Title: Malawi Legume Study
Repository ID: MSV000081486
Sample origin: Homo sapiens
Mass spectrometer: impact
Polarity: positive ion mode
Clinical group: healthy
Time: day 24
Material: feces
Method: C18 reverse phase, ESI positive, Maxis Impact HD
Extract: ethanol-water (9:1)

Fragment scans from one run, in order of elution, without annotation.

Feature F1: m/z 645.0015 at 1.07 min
(103.0510,47),(130.0637,72),(222.9590,55)
(239.1410,47),(267.0535,51),(292.8437,83)
(312.1820,51),(320.9855,79),(337.0115,36)
(337.1082,40),(339.0921,60),(340.8693,34)
(363.1329,68),(369.1039,36),(408.9940,40)
(413.4001,100),(427.9625,51),(431.0078,49)
(433.0323,55),(434.0118,40),(440.3910,53)
(440.9132,36),(457.9885,68),(484.7921,77)
(488.8599,47),(504.3100,66),(533.2145,43)
(537.7202,38),(542.9839,38),(555.0386,47)
(572.0533,77),(572.7552,36),(574.0690,51)
(586.7453,38),(610.4258,38),(636.4676,36)

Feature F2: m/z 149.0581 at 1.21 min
(91.0559,5),(105.0303,15),(121.0285,5)
(122.0210,9),(126.9781,10),(128.0216,8)
(130.0494,4),(132.0045,11),(133.9779,6)
(149.0612,100)

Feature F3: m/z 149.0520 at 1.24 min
(77.0364,23),(105.0327,100),(121.0184,17)
(122.0232,17),(130.0416,21),(130.9981,21)
(145.0355,17)

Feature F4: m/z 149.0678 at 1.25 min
(81.0706,19),(99.0004,29),(105.0338,100)
(116.0009,23),(121.0292,45),(122.0185,28)
(132.0060,47),(139.0147,27)

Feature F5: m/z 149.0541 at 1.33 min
(84.9595,19),(105.0328,100),(110.0107,17)
(132.0048,20)

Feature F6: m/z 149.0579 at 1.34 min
(78.9910,6),(89.0111,5),(92.1261,6)
(95.0520,5),(98.9916,9),(103.0536,3)
(105.0343,22),(116.0010,5),(129.0259,6)
(129.9985,5),(130.0524,7),(130.0837,3)
(131.1045,4),(137.0113,8),(146.0495,6)
(149.0602,100)

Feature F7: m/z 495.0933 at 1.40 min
(99.0799,12),(167.0014,14),(167.0231,8)
(168.0365,15),(175.0274,12),(201.0465,11)
(209.0182,15),(227.0240,26),(227.9950,9)
(228.0252,10),(231.1398,9),(242.0125,9)
(245.0377,18),(256.9835,8),(261.9945,12)
(263.0410,9),(264.0497,12),(265.2622,8)
(273.0235,10),(281.0110,8),(311.0588,8)
(313.1935,11),(321.2263,13),(331.2196,11)
(333.9907,11),(338.1094,8),(340.9491,9)
(343.0425,9),(345.2212,9),(348.9718,10)
(361.0599,100),(362.0623,8),(384.0786,9)
(414.7541,8),(493.1747,12),(493.2093,9)

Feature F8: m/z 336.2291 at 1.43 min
(105.0687,13),(118.9653,13),(155.0042,16)
(157.0299,15),(163.0760,15),(172.1453,16)
(183.0417,23),(183.9879,13),(185.0370,15)
(206.1203,100),(206.1958,13),(220.0262,22)
(222.0375,11),(237.1098,20),(251.9645,14)
(269.2070,20),(286.0525,33),(296.8689,16)
(310.9745,14),(316.0210,15),(334.6931,21)

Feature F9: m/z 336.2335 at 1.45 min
(114.0981,13),(140.9991,9),(149.0568,21)
(154.9400,12),(159.1180,13),(165.0201,15)
(176.1194,13),(177.0061,9),(203.9618,9)
(206.0839,10),(206.1204,100),(207.1172,10)
(207.9769,9),(208.1215,12),(208.9972,15)
(210.9512,16),(219.0263,10),(220.0665,14)
(220.9909,10),(230.9565,10),(243.9614,16)
(247.0120,8),(263.0432,10),(286.0597,25)
(288.0888,10),(295.0487,22),(307.0251,12)
(310.0666,10),(319.2016,13)

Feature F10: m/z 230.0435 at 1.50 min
(83.0843,8),(107.0549,12),(109.1027,11)
(152.0254,14),(169.1134,16),(172.0737,6)
(182.9976,9),(184.0347,8),(184.1183,7)
(194.0307,8),(197.0121,6),(207.0205,7)
(226.0409,9),(230.0449,100)

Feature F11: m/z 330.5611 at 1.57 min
(85.1006,7),(86.0940,11),(87.0479,7)
(144.0313,5),(149.0596,100),(162.0312,11)
(162.0550,57),(163.0630,9),(165.0561,10)
(190.0449,13),(202.0220,7),(208.0585,34)
(209.0748,10),(210.0468,13),(238.0386,23)
(243.0130,7),(243.1089,7),(246.0090,7)
(256.0421,7),(264.0256,9),(273.0342,26)
(275.9969,6),(280.0471,7),(281.0698,10)
(282.0312,87),(283.0446,9),(300.0310,9)
(304.0337,7),(310.0222,9),(310.1855,9)
(311.2876,6),(313.2758,5),(327.0864,7)

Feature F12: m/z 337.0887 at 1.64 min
(112.9617,30),(149.0584,21),(172.0015,15)
(193.0859,22),(197.0266,21),(205.1364,17)
(206.0837,17),(206.1214,100),(207.1232,18)
(208.0583,13),(219.0184,13),(252.0204,13)
(266.9151,20),(282.0160,21),(308.1488,17)
(309.0739,18),(318.9647,13),(329.9403,13)

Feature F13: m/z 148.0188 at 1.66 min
(97.9923,37),(105.0354,29),(122.0184,36)
(126.0281,100),(128.9481,31),(130.0468,42)
(145.0372,80),(148.0168,42)

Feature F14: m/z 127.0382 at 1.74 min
(84.9581,36),(102.9761,8),(109.0465,4)
(114.9719,5),(120.9836,7),(127.0403,100)

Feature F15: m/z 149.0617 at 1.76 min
(105.0338,19),(121.9920,4),(132.0078,7)
(135.0424,8),(149.0602,100)

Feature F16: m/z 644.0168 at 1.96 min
(211.0043,4),(245.0272,4),(250.9955,5)
(283.0595,4),(337.0195,5),(351.9612,4)
(354.9903,5),(356.0553,4),(366.0014,10)
(374.8237,4),(388.2253,5),(409.9578,4)
(428.8750,4),(431.0668,7),(443.8980,5)
(460.7851,4),(475.9900,6),(477.5691,4)
(478.8014,4),(486.5545,6),(491.7321,4)
(492.8745,5),(506.4479,5),(508.5529,4)
(513.7314,4),(534.0457,5),(538.7631,6)
(554.7989,4),(581.1993,4),(622.0309,6)
(642.0660,5),(644.0075,100)

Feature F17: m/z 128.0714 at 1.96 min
(84.9553,43),(86.9532,32),(114.0268,19)
(128.0700,100)

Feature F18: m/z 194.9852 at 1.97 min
(108.0618,63),(111.0441,54),(126.0690,41)
(135.0430,100),(136.0493,50),(138.9955,33)
(152.1233,37),(156.0555,54),(159.0079,87)
(172.9486,41)

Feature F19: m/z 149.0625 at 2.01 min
(88.0123,5),(93.0680,6),(105.0359,10)
(108.9881,5),(113.0240,5),(119.0506,5)
(122.0155,7),(126.1262,10),(130.0151,6)
(138.0365,6),(141.9958,5),(149.0587,100)

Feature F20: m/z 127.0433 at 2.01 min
(80.9426,17),(84.9586,100),(85.9546,14)
(88.0241,15),(98.0964,16),(110.0598,20)
(115.0269,25),(116.9671,18),(117.0570,21)
(118.9686,16)

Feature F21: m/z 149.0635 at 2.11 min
(105.0311,13),(149.0597,100)

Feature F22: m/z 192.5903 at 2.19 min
(92.0536,3),(112.0772,3),(117.0581,3)
(118.0689,12),(128.0512,8),(132.0426,5)
(133.0693,3),(133.0847,3),(135.0403,4)
(135.0725,3),(141.0789,2),(146.0601,100)
(146.9982,3),(147.0644,10),(156.0132,4)
(163.9258,2),(165.9874,3),(174.0578,18)
(178.9216,3),(190.0886,3)

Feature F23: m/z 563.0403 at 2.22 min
(92.0515,4),(108.0411,4),(110.9939,4)
(130.0673,4),(156.0156,4),(200.1656,4)
(210.0264,6),(211.0647,4),(271.0349,14)
(272.0333,4),(275.0153,6),(290.1689,4)
(292.9582,5),(293.0152,100),(294.0102,12)
(295.0224,8),(295.1071,5),(295.1568,4)
(297.1116,7),(311.0203,13),(317.1870,6)
(326.9961,4),(329.0657,4),(337.1093,7)
(344.9995,4),(362.9871,4),(408.0767,5)
(421.3319,4),(450.4971,4),(469.1172,4)
(470.0107,4),(470.3415,4),(492.5024,4)
(499.9619,4),(507.1801,4),(559.0956,5)

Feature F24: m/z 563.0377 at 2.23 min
(140.0146,5),(232.0658,8),(235.9873,4)
(243.0444,6),(261.8944,9),(263.0837,7)
(271.0379,5),(292.9707,8),(293.0146,100)
(294.0103,13),(295.0033,7),(297.1166,5)
(311.0212,7),(326.9867,9),(338.1085,5)
(346.2013,6),(353.8675,7),(363.0247,7)
(364.0101,5),(376.0901,5),(384.0620,7)
(390.1187,10),(391.0765,9),(401.9190,9)
(416.0436,6),(460.9776,6),(480.2935,6)
(481.1022,6),(490.9204,5),(493.5587,6)
(507.2220,7),(511.2118,11),(512.0074,7)
(512.9299,5),(520.5999,7),(533.0363,12)

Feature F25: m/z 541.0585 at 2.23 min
(92.0484,4),(156.0120,49),(156.9929,4)
(157.0119,10),(219.0227,5),(245.9344,5)
(263.0379,6),(271.0327,100),(272.0356,23)
(272.9892,3),(273.0268,6),(280.9924,6)
(290.0084,5),(295.9882,4),(314.9992,3)
(325.2097,5),(328.0294,5),(336.0120,7)
(345.9333,4),(350.0288,4),(351.9656,5)
(359.2036,4),(361.9970,5),(398.9563,4)
(399.3429,5),(406.8720,4),(437.9415,4)
(440.2408,4),(455.2152,4),(461.5323,4)
(469.0469,4),(499.4862,4),(504.9751,4)
(507.5281,6),(520.2504,4),(532.2338,5)

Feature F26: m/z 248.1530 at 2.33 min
(81.9650,5),(97.9940,5),(101.0705,4)
(104.0612,6),(112.1118,11),(113.0678,8)
(117.0691,5),(119.0511,11),(124.0889,5)
(129.1409,8),(135.0106,4),(141.0058,5)
(141.0688,12),(155.1184,30),(163.0475,6)
(171.9830,5),(178.0755,8),(179.0910,6)
(182.0743,7),(188.1180,5),(188.9734,5)
(191.0326,6),(197.0148,7),(201.0675,5)
(205.0102,5),(211.0941,6),(213.0843,4)
(225.0916,100),(226.0948,15),(227.1542,8)
(229.2047,32),(230.2059,6),(231.8375,8)
(237.0253,5),(240.1392,4),(248.1540,59)

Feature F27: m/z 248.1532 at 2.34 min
(80.9487,4),(112.0803,2),(113.0691,5)
(115.1070,5),(116.9841,3),(118.0849,4)
(119.0484,4),(129.1427,8),(131.0527,5)
(136.0346,3),(137.0224,3),(137.0608,3)
(155.1185,29),(172.1275,3),(175.1205,6)
(176.9484,5),(184.0786,3),(193.1234,3)
(202.1129,6),(203.2217,3),(204.0453,3)
(204.0956,4),(206.1194,3),(211.0697,4)
(213.0910,3),(221.0711,2),(225.0917,65)
(225.8311,4),(226.0957,16),(227.1496,8)
(228.8650,4),(229.1635,3),(229.2030,44)
(240.1416,7),(241.9606,3),(248.1535,100)

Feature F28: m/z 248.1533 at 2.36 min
(84.0798,11),(98.0600,5),(107.0468,5)
(111.0431,5),(112.1101,22),(119.0482,8)
(120.0571,12),(122.0644,5),(128.0694,5)
(129.1375,4),(130.1412,5),(131.0494,14)
(147.0437,5),(153.0778,6),(155.0775,5)
(155.1194,48),(157.0430,5),(174.1578,4)
(177.0126,6),(180.0635,5),(180.0885,5)
(181.0598,5),(182.0729,7),(197.0814,5)
(203.2265,5),(210.0639,10),(218.1337,5)
(225.0921,100),(226.0951,16),(227.1014,6)
(227.1509,11),(229.1994,49),(230.2080,9)
(240.1425,24),(241.0367,9),(248.1508,78)

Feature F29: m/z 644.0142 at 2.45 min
(116.0515,9),(125.0337,6),(170.8902,6)
(268.0285,9),(282.0513,7),(311.1206,7)
(331.2390,9),(338.0954,5),(340.8850,5)
(359.9961,14),(365.0043,7),(377.0901,7)
(382.9991,6),(392.9810,8),(393.7651,7)
(407.0616,6),(415.0160,6),(445.9473,8)
(489.1283,6),(490.9180,14),(504.9637,10)
(512.6100,8),(528.9910,10),(539.9174,9)
(559.8865,6),(563.5135,7),(572.7311,7)
(572.7726,7),(580.3801,7),(588.1153,8)
(593.5843,8),(595.0622,7),(602.8892,7)
(622.0426,9),(623.7603,6),(644.0113,100)

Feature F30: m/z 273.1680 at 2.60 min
(123.1181,7),(125.0838,7),(135.0848,9)
(157.9918,5),(173.0773,7),(176.9331,5)
(191.0305,9),(205.0077,4),(208.0499,6)
(221.0520,8),(226.9332,8),(230.1266,6)
(237.0012,5),(246.0163,5),(248.0557,6)
(251.9489,4),(252.7625,6),(255.1026,6)
(273.1669,100)

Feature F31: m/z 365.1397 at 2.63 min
(104.0398,8),(107.0666,7),(124.0784,8)
(133.0860,7),(175.0379,5),(188.9429,10)
(202.0118,7),(230.9601,8),(231.0566,8)
(244.0940,12),(252.1492,6),(282.0535,11)
(289.1329,5),(299.1958,8),(302.9615,7)
(319.1031,11),(328.0344,11),(329.1928,5)
(332.9963,7),(334.8758,5),(344.0263,7)
(348.0732,7),(357.1424,5),(358.1509,11)
(361.4111,8),(363.1480,7),(365.1374,100)

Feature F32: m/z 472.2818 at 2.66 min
(85.0290,9),(131.0464,7),(137.0622,9)
(140.0722,7),(144.9963,10),(154.1010,7)
(179.0760,7),(195.9959,7),(201.0602,7)
(206.0946,8),(206.1182,43),(207.1170,8)
(210.1161,8),(211.0286,10),(223.1138,7)
(253.0880,7),(277.2000,8),(278.0317,8)
(278.1938,7),(294.2189,10),(299.0509,8)
(330.0743,8),(333.2141,7),(337.0728,12)
(337.2058,7),(339.9756,7),(339.9951,9)
(341.0453,11),(354.9980,8),(355.1052,11)
(394.1826,9),(396.0562,9),(438.1988,7)
(469.2419,11),(469.7661,8),(472.2759,100)

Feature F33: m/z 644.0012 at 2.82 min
(132.0459,45),(154.0701,59),(173.0989,49)
(199.0585,100),(205.2384,47),(258.9775,53)
(265.1598,43),(270.0615,47),(270.8552,51)
(273.1094,51),(309.9924,51),(321.8944,73)
(365.1422,47),(370.3929,57),(374.9045,53)
(381.9975,57),(391.0890,49),(399.1301,49)
(452.4755,84),(456.7194,51),(459.5061,59)
(460.9454,61),(473.1369,45),(480.4056,61)
(482.0008,61),(492.3943,63),(496.5531,51)
(508.9543,57),(513.3304,51),(524.9141,59)
(537.0938,59),(544.0497,69),(554.7502,59)
(573.0063,65),(622.0226,67),(630.8077,49)

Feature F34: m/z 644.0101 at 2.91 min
(114.9134,10),(151.0112,13),(273.0277,10)
(281.0844,8),(284.1075,8),(293.1819,10)
(304.9577,8),(329.1533,7),(330.0470,9)
(338.1139,8),(355.1396,8),(392.0243,11)
(392.8171,12),(397.9462,7),(414.1101,12)
(418.0931,9),(440.0523,9),(462.0703,9)
(468.7961,12),(476.1724,7),(501.4947,11)
(502.7811,10),(511.3428,7),(514.2158,9)
(530.9011,7),(536.9680,8),(538.1151,7)
(538.4184,14),(556.4773,7),(567.3467,8)
(585.6939,9),(595.1277,7),(625.0251,8)
(641.2579,8),(641.7955,10),(644.0095,100)

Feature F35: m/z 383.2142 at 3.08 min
(107.0478,5),(115.9851,7),(149.0643,16)
(161.0962,5),(166.0434,6),(178.0556,5)
(182.0828,6),(183.0944,10),(186.1041,26)
(206.8826,5),(225.0443,5),(226.0509,6)
(227.0254,5),(228.9991,7),(231.0613,6)
(231.1186,5),(237.0224,6),(240.1110,6)
(241.1005,6),(259.0871,5),(259.1317,100)
(260.1291,16),(265.0377,5),(300.9077,5)
(303.0622,5),(319.1651,5),(323.1006,5)
(331.2120,9),(334.9398,6),(341.0237,6)
(346.6710,8),(358.2106,10),(363.1357,6)
(366.1524,6),(380.0098,6),(381.1238,5)

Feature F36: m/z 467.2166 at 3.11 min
(83.0209,6),(120.0812,7),(137.0913,7)
(148.0786,7),(159.0768,8),(161.0905,6)
(181.0115,9),(211.0634,9),(215.0810,8)
(216.1234,6),(225.0589,7),(226.1012,9)
(246.0482,9),(249.0396,6),(250.1457,7)
(260.1002,6),(261.0615,7),(265.1774,7)
(267.0662,7),(280.8535,8),(293.0682,6)
(299.0721,8),(306.9854,6),(308.9529,8)
(311.1867,8),(322.9619,9),(326.1117,6)
(352.1935,6),(354.2663,7),(384.1616,7)
(398.0356,7),(407.1544,7),(408.0269,7)
(437.8679,7),(452.2097,7),(467.2224,100)

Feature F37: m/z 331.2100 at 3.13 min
(86.0852,3),(111.1173,3),(120.0835,3)
(140.9036,2),(149.0592,34),(156.0886,3)
(158.0981,4),(161.0586,3),(172.0060,5)
(180.1071,4),(209.1054,6),(214.8801,3)
(232.9424,3),(236.1055,6),(248.1359,3)
(254.9339,2),(259.0643,3),(262.0457,3)
(263.0797,3),(271.0507,3),(272.0650,3)
(273.1612,2),(277.1059,3),(287.1441,3)
(291.0242,4),(291.0487,4),(294.7285,4)
(308.9720,4),(309.0410,4),(314.0736,4)
(329.1942,10),(331.2126,100)

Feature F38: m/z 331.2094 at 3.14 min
(96.0833,1),(111.0491,1),(130.0691,2)
(136.9923,2),(148.9868,2),(149.0583,23)
(150.0678,5),(157.0844,2),(177.0141,2)
(179.0462,1),(207.0492,1),(209.0725,1)
(223.0958,1),(232.0660,1),(232.9415,2)
(246.0836,1),(247.0834,2),(256.1090,2)
(257.9798,1),(269.0001,1),(271.1614,2)
(277.2119,1),(279.9234,2),(284.9135,2)
(287.1048,1),(288.0760,2),(291.0555,1)
(293.1927,1),(300.6729,1),(315.9370,1)
(319.1086,2),(321.1956,1),(322.1593,1)
(329.1549,2),(329.1888,8),(331.2104,100)

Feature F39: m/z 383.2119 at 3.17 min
(87.0529,10),(116.0046,9),(141.0891,7)
(147.1149,10),(160.1044,10),(166.0809,7)
(185.0932,12),(186.1052,20),(199.1253,11)
(200.1211,12),(230.9529,7),(249.1179,11)
(250.9407,7),(255.1221,7),(258.1107,10)
(259.1305,96),(260.1339,22),(261.1346,16)
(273.1855,9),(274.9051,7),(284.9493,7)
(291.9338,8),(302.0528,9),(311.9024,7)
(311.9339,9),(313.2082,7),(315.9468,8)
(322.7383,9),(326.1027,9),(326.9657,10)
(331.2226,11),(339.0533,13),(342.9495,9)
(381.1285,15),(381.2224,10),(383.2066,100)

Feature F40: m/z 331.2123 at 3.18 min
(77.0401,3),(105.0322,3),(112.0508,2)
(130.0580,2),(140.8931,2),(147.0492,2)
(149.0593,38),(150.0639,7),(162.0063,2)
(169.0818,2),(177.0273,3),(195.9502,2)
(196.9062,2),(207.1003,3),(209.1052,4)
(226.0081,2),(231.1511,3),(237.0247,2)
(242.1277,2),(244.0850,2),(249.0674,2)
(251.2575,2),(251.9657,2),(253.0833,3)
(256.0049,3),(261.9998,2),(270.2654,2)
(276.1149,2),(276.2339,2),(281.0724,2)
(288.1458,2),(301.1664,2),(309.0718,2)
(329.1938,9),(329.2305,3),(331.2089,100)
